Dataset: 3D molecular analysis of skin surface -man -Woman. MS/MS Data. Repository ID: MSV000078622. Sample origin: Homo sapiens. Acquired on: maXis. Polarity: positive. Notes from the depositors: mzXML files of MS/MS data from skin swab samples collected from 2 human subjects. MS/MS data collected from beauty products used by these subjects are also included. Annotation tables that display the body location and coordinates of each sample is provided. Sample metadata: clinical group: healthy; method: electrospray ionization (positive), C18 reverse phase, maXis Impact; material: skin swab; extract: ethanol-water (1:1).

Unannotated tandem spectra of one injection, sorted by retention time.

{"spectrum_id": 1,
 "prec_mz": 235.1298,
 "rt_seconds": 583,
 "ions": {"110.9992": 133, "130.9109": 169, "151.8628": 120, "233.0754": 200, "235.1291": 999}}

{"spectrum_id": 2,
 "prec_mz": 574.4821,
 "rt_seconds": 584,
 "ions": {"99.9100": 458, "135.0574": 550, "158.9652": 367, "179.9978": 348, "224.2678": 312, "250.2530": 348, "263.1222": 385, "264.1143": 312, "264.2663": 303, "300.2864": 440, "301.2253": 339, "303.1109": 330, "345.2031": 412, "438.3619": 348, "462.8307": 321, "498.8932": 358, "512.5535": 358, "527.8287": 367, "529.2884": 367, "536.4927": 321, "540.0160": 440, "554.5128": 321, "559.3672": 330, "564.9073": 321, "572.1827": 358, "572.5295": 394, "572.8303": 321, "574.4734": 999}}

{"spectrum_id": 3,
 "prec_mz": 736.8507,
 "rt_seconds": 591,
 "ions": {"158.9673": 217, "226.9516": 999, "226.9843": 211, "294.9346": 217, "299.9118": 268, "424.8672": 291, "430.9124": 605, "479.9008": 223, "498.9018": 297, "566.9077": 268, "622.7409": 303, "634.8790": 291, "671.2018": 280, "689.4337": 291, "702.8726": 251, "707.4891": 245, "711.7638": 251, "715.3806": 228, "728.0154": 337, "730.7568": 223, "733.4796": 228, "733.5223": 291, "733.7999": 240, "733.9401": 217, "734.1181": 228, "734.5549": 268, "734.7745": 263, "735.1431": 280}}

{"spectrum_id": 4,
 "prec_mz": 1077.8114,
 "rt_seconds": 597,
 "ions": {"226.9504": 999, "321.1415": 427, "332.1160": 452, "362.9233": 290, "363.9212": 341, "430.9089": 709, "566.9062": 324, "634.8774": 265, "702.8704": 376, "702.9285": 256, "770.8751": 248, "772.1353": 316, "802.9551": 376, "835.9196": 333, "838.8126": 333, "874.6254": 273, "909.8014": 299, "920.2775": 265, "1002.0885": 376, "1008.7841": 376, "1025.3516": 273, "1028.7833": 273, "1055.7450": 376, "1073.1740": 265, "1073.9305": 333, "1074.2501": 359, "1074.7655": 273, "1074.9482": 273}}

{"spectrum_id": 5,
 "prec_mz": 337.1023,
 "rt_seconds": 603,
 "ions": {"91.0099": 169, "96.9247": 174, "104.1215": 187, "156.9119": 82, "197.0606": 130, "203.8830": 70, "206.2087": 191, "214.9160": 165, "232.9377": 204, "237.1456": 161, "242.1029": 195, "266.9201": 230, "283.7283": 61, "318.7243": 126, "337.1001": 999}}

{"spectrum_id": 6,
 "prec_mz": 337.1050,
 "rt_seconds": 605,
 "ions": {"155.9931": 183, "270.8591": 197, "293.8954": 174, "295.1900": 151, "300.8801": 229, "334.7944": 142, "337.1023": 999}}

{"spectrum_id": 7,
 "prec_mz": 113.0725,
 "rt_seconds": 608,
 "ions": {"91.5024": 274, "99.5114": 999, "100.5085": 356, "100.5238": 144, "108.5173": 335, "113.0717": 458}}

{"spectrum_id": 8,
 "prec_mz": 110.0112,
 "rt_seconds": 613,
 "ions": {"86.7951": 296, "90.0251": 337, "90.5059": 532, "99.5109": 999, "99.6455": 148, "100.5077": 278}}
